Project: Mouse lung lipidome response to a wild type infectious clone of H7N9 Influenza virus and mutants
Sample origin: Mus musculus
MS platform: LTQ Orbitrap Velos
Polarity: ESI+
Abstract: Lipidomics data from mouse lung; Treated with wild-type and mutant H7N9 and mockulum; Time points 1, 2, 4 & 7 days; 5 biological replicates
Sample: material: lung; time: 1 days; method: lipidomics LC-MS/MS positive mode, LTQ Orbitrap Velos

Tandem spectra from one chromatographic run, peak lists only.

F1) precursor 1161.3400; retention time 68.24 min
314.3454 | 31
356.1412 | 36
357.1232 | 35
400.1656 | 35
407.3948 | 40
473.3927 | 37
538.0955 | 48
571.7390 | 37
572.5328 | 33
577.5806 | 44
638.3694 | 36
750.5538 | 31
751.7417 | 29
815.9928 | 35
826.4178 | 59
860.9889 | 35
900.9098 | 48
904.8944 | 56
998.0094 | 35
1016.0095 | 47
1016.8910 | 35
1062.1752 | 33
1080.2255 | 49
1101.1639 | 49
1103.0741 | 31
1104.2446 | 31
1116.1387 | 100
1124.6459 | 42
1126.2900 | 67
1129.8739 | 37
1131.9219 | 34
1142.0164 | 49
1143.1370 | 76
1144.1658 | 63
1145.0850 | 43
1151.7384 | 56

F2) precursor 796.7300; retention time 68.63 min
495.5009 | 11
496.4946 | 28
497.4825 | 24
521.5305 | 21
522.5074 | 60
523.5116 | 74
524.5172 | 40
525.5114 | 42
549.5565 | 23
550.5426 | 86
551.5311 | 100
552.5516 | 3
577.5345 | 3
578.5575 | 13
579.5648 | 19
655.6730 | 2
778.8574 | 4
779.7582 | 19

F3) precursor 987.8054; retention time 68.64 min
545.7367 | 7
555.3529 | 6
601.6416 | 8
602.6434 | 7
619.7816 | 8
639.7437 | 6
673.2823 | 7
687.8068 | 10
688.6464 | 6
689.6160 | 7
705.6699 | 9
736.4669 | 6
742.4021 | 8
777.7247 | 6
783.5107 | 13
825.8640 | 31
855.8115 | 7
875.7899 | 17
883.0736 | 8
885.7289 | 9
901.3263 | 10
902.9276 | 96
904.5588 | 6
912.2302 | 8
924.0359 | 8
924.9369 | 7
927.8264 | 100
929.8093 | 32
932.1115 | 6
942.9440 | 7
952.1750 | 7
955.9502 | 10
960.2898 | 8
969.0984 | 13
969.9783 | 70
970.8534 | 16

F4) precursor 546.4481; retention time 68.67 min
179.1189 | 2
251.2415 | 2
263.2339 | 2
313.3109 | 5
314.2308 | 2
403.2693 | 2
446.4533 | 6
447.3499 | 100
458.4153 | 3
472.4699 | 4
483.3069 | 8
486.2014 | 3
488.3350 | 4
489.3136 | 4
490.5542 | 4
500.4750 | 2
501.3708 | 5
510.4875 | 2
511.3729 | 4
527.6188 | 8
528.5148 | 36
529.3974 | 58

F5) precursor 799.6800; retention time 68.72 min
495.4980 | 5
517.4588 | 28
521.5184 | 11
523.5279 | 7
524.5470 | 3
525.5676 | 3
543.4766 | 87
544.4346 | 7
545.5054 | 39
546.4861 | 3
549.5439 | 14
552.5219 | 2
553.5439 | 2
571.5216 | 100
572.4886 | 8
573.5264 | 2
577.5031 | 3
599.5182 | 25
600.5256 | 2
781.8207 | 3

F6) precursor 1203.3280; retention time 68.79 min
147.0655 | 5
149.0441 | 96
150.0433 | 6
167.0545 | 23
221.0831 | 100
222.0830 | 20
225.0415 | 82
226.0416 | 11
227.0196 | 6
239.0937 | 43
240.0941 | 7
266.9981 | 11
281.0497 | 69
282.0500 | 13
285.0079 | 48
286.0087 | 9
299.0602 | 88
300.0610 | 22
324.9876 | 4
326.9643 | 6
341.0163 | 43
342.0161 | 20
344.9746 | 20
345.9749 | 8
355.0682 | 74
356.0681 | 36
359.0267 | 78
360.0269 | 32
400.9825 | 14
401.9854 | 5
415.0345 | 21
416.0351 | 11
418.9924 | 7
419.9928 | 4
429.0854 | 15
430.0887 | 9

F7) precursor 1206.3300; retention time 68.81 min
249.0235 | 7
267.1734 | 13
268.9487 | 15
281.0218 | 61
282.0631 | 28
282.9937 | 46
284.0869 | 15
284.9907 | 8
324.9870 | 23
327.0214 | 21
341.0868 | 51
342.0741 | 20
343.0120 | 37
344.0372 | 9
345.0262 | 6
355.0846 | 87
356.1485 | 39
357.0164 | 75
358.0665 | 17
359.1353 | 9
417.0987 | 8
429.0983 | 99
430.1519 | 70
431.0903 | 100
432.1750 | 54
433.2155 | 17
503.0715 | 18
504.1562 | 50
505.1683 | 63
506.1603 | 32
507.1349 | 22
579.2227 | 6
949.4161 | 7
1172.2443 | 22
1173.2773 | 29
1189.0889 | 20

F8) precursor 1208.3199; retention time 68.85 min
251.0524 | 15
264.9751 | 11
266.9902 | 17
270.0811 | 10
281.1321 | 34
282.0440 | 27
283.0815 | 52
284.0640 | 22
285.0278 | 20
327.0040 | 23
327.9606 | 20
340.9789 | 18
342.0079 | 16
342.9584 | 46
344.0545 | 13
345.1861 | 13
355.1107 | 59
356.0767 | 69
357.0553 | 98
358.1990 | 30
359.0116 | 30
417.1276 | 18
429.0031 | 33
430.1772 | 60
431.1866 | 100
432.0851 | 79
433.1169 | 72
434.1981 | 24
503.1568 | 30
504.1210 | 28
505.1027 | 85
506.1989 | 29
507.1832 | 34
1175.3727 | 30
1190.7234 | 11
1191.4624 | 15

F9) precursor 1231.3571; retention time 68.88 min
429.1115 | 31
431.2077 | 13
577.3551 | 19
615.5626 | 18
655.7289 | 58
717.0610 | 35
855.8119 | 21
902.0614 | 32
1146.3278 | 28
1172.5295 | 16
1175.8475 | 24
1187.4452 | 19
1188.8464 | 49
1189.5006 | 10
1214.2255 | 100
1215.1838 | 45
1216.5863 | 28

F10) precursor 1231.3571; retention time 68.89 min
300.1055 | 29
355.1415 | 14
430.2370 | 25
503.4196 | 7
573.4277 | 18
580.4224 | 13
652.4102 | 41
823.6775 | 19
840.1686 | 31
889.5973 | 20
1012.1578 | 13
1088.4373 | 9
1111.3500 | 13
1122.3086 | 8
1129.2762 | 18
1168.1017 | 38
1171.2314 | 39
1173.4349 | 44
1176.4036 | 23
1186.4104 | 100
1213.2148 | 9
1214.2498 | 21

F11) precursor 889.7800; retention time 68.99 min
547.7078 | 3
560.8167 | 4
573.6046 | 6
574.5284 | 6
575.5790 | 8
576.6178 | 8
577.6056 | 5
578.8114 | 3
589.6614 | 20
590.5198 | 28
591.5129 | 9
592.6188 | 19
601.7130 | 9
602.6204 | 19
605.5811 | 3
607.6564 | 13
609.6696 | 11
611.7506 | 5
615.5149 | 6
616.5421 | 9
617.6567 | 9
618.6479 | 32
621.5690 | 7
623.7325 | 5
633.7195 | 5
746.2029 | 3
830.0616 | 6
844.8826 | 3
854.2815 | 6
854.9244 | 28
856.0383 | 4
871.0902 | 8
872.0836 | 36
872.8257 | 100
873.7233 | 8
874.8755 | 4

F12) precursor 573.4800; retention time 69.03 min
121.0530 | 9
123.1013 | 6
133.0458 | 6
135.0664 | 16
137.0594 | 7
147.0593 | 6
149.0963 | 17
151.0837 | 4
161.0845 | 8
163.1187 | 15
175.2019 | 12
177.1170 | 9
189.1419 | 7
191.1380 | 5
219.2071 | 18
235.1585 | 6
237.1991 | 54
237.8283 | 4
245.2285 | 27
249.1561 | 5
263.2169 | 67
293.2689 | 11
301.2517 | 10
311.2554 | 34
317.3914 | 5
319.2535 | 100
335.2828 | 8
337.2922 | 24
339.3136 | 4
391.3140 | 4
405.3702 | 4
475.4431 | 4
481.4845 | 20
499.5045 | 55
517.5167 | 58
555.5481 | 14

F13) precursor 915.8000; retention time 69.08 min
340.2592 | 3
547.5099 | 3
551.5112 | 3
573.6321 | 10
574.4812 | 4
575.6576 | 10
576.5776 | 3
577.5708 | 5
601.6222 | 11
602.6293 | 5
603.5948 | 4
604.5870 | 11
615.5260 | 13
616.5774 | 25
617.6044 | 9
618.6349 | 7
619.5876 | 9
621.6039 | 5
631.6602 | 3
633.4426 | 10
635.0378 | 4
635.7565 | 3
657.5946 | 4
658.4730 | 5
661.8574 | 4
686.6616 | 3
687.6702 | 3
837.4271 | 4
855.8335 | 22
856.8434 | 6
870.8489 | 4
879.9712 | 14
880.9575 | 11
897.2375 | 12
898.0159 | 30
898.8511 | 100

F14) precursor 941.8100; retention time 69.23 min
351.4266 | 6
517.2493 | 5
549.7195 | 7
552.4901 | 5
575.6553 | 11
578.5788 | 10
584.4012 | 6
599.7819 | 15
601.5428 | 12
602.6104 | 28
611.6772 | 14
613.4504 | 11
616.4646 | 13
623.6055 | 13
626.5110 | 11
636.7241 | 9
655.5862 | 6
659.5264 | 47
660.8059 | 9
661.6884 | 35
685.6821 | 35
687.5487 | 8
703.7905 | 6
719.7844 | 6
815.9091 | 7
853.9031 | 9
868.9946 | 6
878.0387 | 12
881.8142 | 24
882.8601 | 8
884.1875 | 8
893.9896 | 6
899.9443 | 12
906.2006 | 17
923.9253 | 100
924.9893 | 31

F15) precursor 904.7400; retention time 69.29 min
599.6422 | 5
601.6715 | 9
602.6934 | 3
621.6478 | 71
622.6338 | 23
623.6084 | 100
624.5552 | 33
625.5703 | 6
626.5934 | 2
647.5723 | 3

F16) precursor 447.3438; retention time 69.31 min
85.0952 | 18
99.0459 | 15
141.0258 | 64
148.9415 | 5
289.0630 | 100
307.1721 | 36
431.0716 | 4

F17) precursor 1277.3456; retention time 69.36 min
265.0581 | 5
267.0258 | 5
269.0741 | 7
280.9737 | 54
282.0688 | 18
282.9573 | 10
325.0659 | 16
326.0342 | 5
326.9482 | 14
341.0471 | 42
342.1149 | 19
343.0291 | 21
355.1011 | 100
356.0960 | 38
357.1320 | 35
369.1512 | 6
371.1088 | 5
415.0660 | 13
416.0753 | 9
417.0311 | 7
429.0412 | 84
430.1454 | 37
431.1765 | 42
503.1010 | 42
504.1812 | 38
505.0665 | 35
577.0580 | 9
579.2456 | 9
651.1884 | 6
653.1827 | 8
726.2062 | 7
801.1968 | 7
1023.3158 | 5
1244.3320 | 11
1245.2631 | 24
1261.4163 | 8

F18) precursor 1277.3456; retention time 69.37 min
265.1624 | 3
266.0374 | 3
267.0137 | 6
268.3084 | 3
281.0375 | 33
282.0677 | 15
295.1188 | 4
325.0782 | 16
326.0753 | 3
327.0552 | 7
327.9551 | 3
340.9802 | 28
341.9706 | 21
355.0061 | 93
356.0276 | 28
356.9191 | 2
369.1923 | 5
370.2704 | 4
415.1237 | 12
416.0714 | 4
429.1041 | 100
430.0468 | 49
503.0742 | 49
504.1584 | 33
577.0317 | 4
578.1970 | 4
651.2748 | 3
725.2089 | 2
800.4282 | 2
874.2826 | 3
1020.9316 | 3
1242.4697 | 4
1243.5092 | 5
1244.3378 | 18
1259.0868 | 3
1260.4287 | 3

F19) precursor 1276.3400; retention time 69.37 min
265.0346 | 5
267.0004 | 7
281.0189 | 39
295.1097 | 3
324.9631 | 18
326.9423 | 10
340.9930 | 38
355.0749 | 100
355.9993 | 2
369.1715 | 4
415.0266 | 10
429.0509 | 97
503.1151 | 53
577.1526 | 7
651.1723 | 3
799.2437 | 2
1242.4313 | 5
1243.3683 | 10
1259.3676 | 4

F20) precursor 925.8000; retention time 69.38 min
578.5996 | 7
579.5950 | 11
580.5862 | 7
600.5651 | 4
601.5814 | 5
602.5737 | 9
625.5938 | 7
626.5874 | 15
627.6647 | 6
628.5970 | 12
630.6744 | 2
890.8417 | 7
908.0522 | 2
908.8391 | 100

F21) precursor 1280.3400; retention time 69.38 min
267.0604 | 9
281.0212 | 38
282.0219 | 19
283.0939 | 22
284.2354 | 4
297.1786 | 4
324.9963 | 15
327.0431 | 10
327.9926 | 7
341.0164 | 36
341.9987 | 26
343.0554 | 25
344.1569 | 6
355.0616 | 100
356.1689 | 53
357.0487 | 62
358.0682 | 16
359.1222 | 8
416.2146 | 4
417.2554 | 6
429.1109 | 56
430.0732 | 48
431.1018 | 61
432.1591 | 25
433.1948 | 5
503.0350 | 21
504.1898 | 38
505.1404 | 41
506.2017 | 16
507.2482 | 13
578.1805 | 6
579.2117 | 6
728.5461 | 5
1246.7363 | 6
1247.3846 | 14
1263.3558 | 9

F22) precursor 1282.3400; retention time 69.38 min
267.0046 | 13
268.0330 | 10
281.0036 | 29
282.0809 | 19
283.0446 | 34
284.0297 | 9
326.9196 | 17
327.9857 | 15
329.0308 | 13
341.0529 | 29
341.9518 | 22
342.9993 | 36
343.9969 | 14
345.0565 | 11
355.0368 | 70
356.0536 | 48
357.0091 | 100
358.0072 | 47
359.0414 | 18
417.0717 | 11
429.0398 | 48
430.0717 | 44
431.0624 | 95
432.1138 | 64
433.1066 | 30
434.1290 | 11
503.1702 | 19
504.1836 | 22
505.2108 | 40
506.0981 | 26
507.1171 | 29
508.1572 | 12
1247.7158 | 10
1248.6519 | 13
1249.3573 | 25
1265.3005 | 12

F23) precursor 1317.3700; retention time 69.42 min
473.4554 | 15
597.9664 | 24
741.6469 | 16
900.6713 | 28
917.9796 | 23
1027.1465 | 25
1062.0765 | 41
1079.8629 | 22
1081.3202 | 45
1143.5123 | 16
1243.0061 | 20
1258.5817 | 27
1281.3889 | 13
1299.2749 | 100
1300.2856 | 58
1300.9263 | 12

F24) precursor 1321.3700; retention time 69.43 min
266.9167 | 24
429.0275 | 70
430.3535 | 38
574.4975 | 28
587.6205 | 27
635.5493 | 16
673.2145 | 27
712.0241 | 29
772.7961 | 26
791.4614 | 23
863.8844 | 27
884.0184 | 14
914.6349 | 24
939.8744 | 24
940.8424 | 27
1030.8312 | 32
1039.7987 | 100
1050.9606 | 78
1069.5181 | 95
1092.5592 | 40
1103.6438 | 22
1104.2500 | 32
1109.9840 | 50
1152.9552 | 30
1209.3978 | 52
1239.5615 | 16
1247.3312 | 31
1259.3333 | 43
1261.4164 | 16
1286.0986 | 35
1302.4846 | 39
1303.2534 | 69

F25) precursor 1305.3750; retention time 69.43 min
327.1842 | 18
399.2786 | 30
429.0820 | 40
430.8469 | 23
513.5160 | 22
532.5608 | 18
640.7118 | 37
695.3945 | 17
697.6271 | 100
698.6930 | 30
699.5443 | 19
723.8225 | 23
730.5170 | 37
851.7435 | 30
868.2362 | 30
917.7477 | 15
946.1010 | 22
947.8069 | 37
948.9121 | 36
972.6233 | 17
1108.9814 | 22
1112.1791 | 15
1132.2235 | 21
1134.2211 | 23
1164.9689 | 39
1178.1416 | 28
1182.6158 | 20
1186.2219 | 15
1206.3936 | 30
1242.9106 | 17
1246.6409 | 20
1250.8344 | 18
1261.4214 | 39
1274.0034 | 15
1276.1040 | 23
1289.2653 | 68

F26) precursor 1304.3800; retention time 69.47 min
281.0516 | 17
283.1607 | 22
325.2035 | 29
355.2229 | 22
364.2720 | 32
429.1797 | 21
502.9322 | 43
548.4629 | 30
594.4802 | 14
595.5902 | 19
697.7303 | 100
698.8578 | 23
730.8003 | 60
741.4916 | 22
755.8014 | 35
781.8059 | 51
823.7479 | 19
825.9456 | 28
907.9337 | 14
911.7103 | 39
961.9238 | 34
978.0885 | 26
998.0217 | 19
1004.7671 | 17
1080.1978 | 24
1104.1158 | 41
1110.2039 | 27
1164.2740 | 28
1192.5112 | 32
1231.8899 | 20
1240.2012 | 29
1258.2252 | 33
1259.2136 | 94
1260.4941 | 22
1285.4912 | 27
1286.5012 | 75

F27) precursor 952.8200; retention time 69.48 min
340.3337 | 2
601.7153 | 2
602.6310 | 5
603.5590 | 10
604.5485 | 15
605.5981 | 28
606.5718 | 30
607.6266 | 21
625.5350 | 6
626.5009 | 3
627.5551 | 5
628.5552 | 3
629.6219 | 4
649.6362 | 2
650.6311 | 4
651.6031 | 9
652.6506 | 13
653.5857 | 14
654.5914 | 5
655.5913 | 6
671.5548 | 9
893.0371 | 2
893.8126 | 2
917.9528 | 5
934.9650 | 6
935.8519 | 100
936.9220 | 3

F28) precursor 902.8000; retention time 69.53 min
91.0484 | 10
121.0994 | 10
143.0053 | 9
181.2072 | 9
187.8442 | 8
257.8761 | 10
294.7072 | 9
317.1454 | 10
353.7762 | 10
549.8941 | 9
551.5031 | 24
552.5043 | 34
574.4854 | 18
599.5141 | 12
601.5059 | 13
602.5198 | 13
603.5269 | 19
621.4773 | 12
623.5037 | 17
624.5130 | 31
635.9348 | 10
645.4802 | 48
646.4869 | 100
672.0706 | 11
754.3815 | 10

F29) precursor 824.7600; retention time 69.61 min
523.5712 | 16
524.5660 | 38
525.5550 | 30
549.5809 | 32
550.5703 | 100
551.5480 | 94
552.5654 | 25
553.6039 | 16
577.6360 | 16
578.5969 | 48
579.5963 | 50
806.8112 | 8
807.8285 | 16

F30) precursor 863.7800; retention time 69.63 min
313.2081 | 7
507.4258 | 9
525.4996 | 11
533.4850 | 13
543.4838 | 6
548.4791 | 9
551.4934 | 16
561.4538 | 6
562.5252 | 17
563.5256 | 38
564.5437 | 53
565.5363 | 52
566.5247 | 47
569.5201 | 6
575.5230 | 11
576.5215 | 33
577.5273 | 42
578.5378 | 34
579.5409 | 7
588.5479 | 28
589.5336 | 51
590.5439 | 47
591.5520 | 17
592.5372 | 14
602.5201 | 9
603.5306 | 26
604.5490 | 30
605.6373 | 9
606.6628 | 8
607.5751 | 5
617.6667 | 7
618.5884 | 10
828.7744 | 18
845.7679 | 10
846.7992 | 100
863.7914 | 57

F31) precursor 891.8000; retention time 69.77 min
269.0774 | 13
350.3829 | 11
457.1649 | 19
549.6046 | 32
550.6892 | 15
551.5990 | 12
552.6501 | 15
553.6024 | 19
559.4806 | 12
575.4963 | 43
576.5889 | 27
577.5566 | 31
578.6689 | 21
590.6025 | 15
591.6310 | 47
592.5685 | 100
596.8390 | 11
599.5764 | 18
602.5919 | 21
603.6011 | 28
604.6703 | 43
609.5590 | 20
611.6002 | 50
613.6152 | 24
617.5973 | 25
618.5751 | 30
619.4600 | 23
620.5575 | 53
621.4318 | 49
623.6285 | 45
635.6077 | 26
711.0510 | 11
831.6278 | 13
856.8884 | 38
874.0847 | 71
874.8647 | 67

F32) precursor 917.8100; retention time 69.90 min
247.2917 | 18
539.3290 | 19
550.4772 | 19
575.6196 | 30
577.6818 | 100
578.7006 | 24
584.1194 | 15
594.5483 | 22
601.6826 | 66
602.6597 | 32
603.7726 | 28
604.5964 | 16
605.6000 | 15
616.5378 | 21
617.6267 | 83
618.7581 | 83
619.9196 | 36
620.7122 | 27
625.6685 | 21
633.8492 | 18
635.5225 | 39
644.6232 | 16
660.5867 | 49
661.6849 | 40
665.7112 | 16
723.7495 | 22
745.4591 | 18
829.9130 | 19
855.0947 | 23
859.8903 | 17
872.8851 | 14
873.8059 | 18
882.9148 | 22
899.3271 | 46
900.0305 | 32
900.9869 | 76

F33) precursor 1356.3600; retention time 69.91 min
282.1976 | 81
342.9923 | 70
357.9431 | 26
404.9953 | 29
419.1393 | 47
429.0807 | 100
431.2087 | 32
1074.0482 | 44
1232.9229 | 63
1321.6853 | 16
1338.3427 | 96

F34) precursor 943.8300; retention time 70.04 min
308.2230 | 5
348.3894 | 5
386.3773 | 4
526.4865 | 4
553.4331 | 3
575.5859 | 4
576.7111 | 3
577.6062 | 6
579.4982 | 6
601.7310 | 16
602.6732 | 17
615.8014 | 9
616.4689 | 4
618.4652 | 3
621.0381 | 4
623.4714 | 3
627.7573 | 6
629.5710 | 5
643.6639 | 3
659.2850 | 4
660.7983 | 4
661.6362 | 5
663.6929 | 7
687.7261 | 8
689.7837 | 4
839.3856 | 4
880.1106 | 3
881.0315 | 3
882.0110 | 4
883.8842 | 3
884.9615 | 16
898.8378 | 4
901.9991 | 11
926.0162 | 49
926.9324 | 20
943.8275 | 100

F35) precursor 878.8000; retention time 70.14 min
554.7025 | 3
575.5649 | 10
576.6682 | 26
577.5751 | 56
578.5986 | 70
579.5637 | 66
580.5880 | 56
581.6044 | 32
595.7357 | 4
597.5378 | 27
599.5434 | 20
601.7094 | 7
602.6910 | 16
603.6128 | 50
604.6049 | 85
605.5922 | 68
606.6602 | 12
607.7089 | 4
608.6647 | 3
622.6069 | 2
623.6083 | 35
625.7608 | 3
842.0858 | 2
843.9391 | 12
860.8635 | 7
861.8446 | 100
862.5254 | 4

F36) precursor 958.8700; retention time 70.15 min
577.6556 | 8
601.5393 | 8
617.7430 | 10
618.7744 | 11
622.5272 | 10
624.5984 | 9
626.6224 | 8
628.6443 | 12
630.6517 | 12
643.4417 | 9
645.8843 | 9
646.7380 | 9
650.5874 | 13
652.7317 | 11
659.6344 | 10
660.4697 | 9
672.9052 | 8
673.7362 | 11
674.6248 | 40
675.7364 | 39
676.7542 | 29
679.0350 | 10
692.6912 | 11
699.3350 | 8
701.5605 | 16
702.7106 | 21
720.8153 | 13
877.4116 | 8
884.9081 | 12
905.9064 | 11
914.0800 | 13
914.9968 | 8
923.8612 | 18
926.7991 | 8
941.0004 | 100
941.9434 | 48

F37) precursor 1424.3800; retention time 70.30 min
324.9917 | 20
327.0410 | 15
341.0883 | 38
355.0732 | 82
369.1941 | 3
414.1776 | 7
415.1161 | 47
429.1649 | 100
503.1339 | 78
651.2296 | 7
768.7991 | 3
823.5747 | 9
873.5078 | 5
1205.8773 | 16
1222.4591 | 6
1318.4808 | 10
1325.1587 | 5
1334.4100 | 4
1336.0695 | 7
1380.1499 | 9
1381.6637 | 13
1391.1238 | 8
1406.4762 | 9

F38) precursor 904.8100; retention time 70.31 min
553.7023 | 3
554.6578 | 2
573.6144 | 4
577.6108 | 3
578.5944 | 7
579.6086 | 10
580.6364 | 7
581.6185 | 4
599.6038 | 8
600.6688 | 2
601.5900 | 10
602.6030 | 17
603.5967 | 28
604.6226 | 29
605.6521 | 32
606.6118 | 23
607.6272 | 19
608.6232 | 6
609.7013 | 4
621.5597 | 18
623.5786 | 36
625.5901 | 25
627.6074 | 8
628.5967 | 3
629.6833 | 7
630.6359 | 10
631.7162 | 9
649.6014 | 26
869.8757 | 10
887.0087 | 10
887.9037 | 100

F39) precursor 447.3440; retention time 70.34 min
85.0849 | 17
99.1042 | 14
141.0842 | 72
149.0501 | 8
289.1513 | 100
289.9287 | 2
307.1819 | 34
431.1263 | 4

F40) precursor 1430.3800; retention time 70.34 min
327.9191 | 48
329.1581 | 22
344.0717 | 21
355.3485 | 85
357.1330 | 60
431.3541 | 55
432.0978 | 12
504.2335 | 35
505.2448 | 49
506.4342 | 36
819.6163 | 27
966.0685 | 100
1369.5758 | 22
1413.6652 | 71
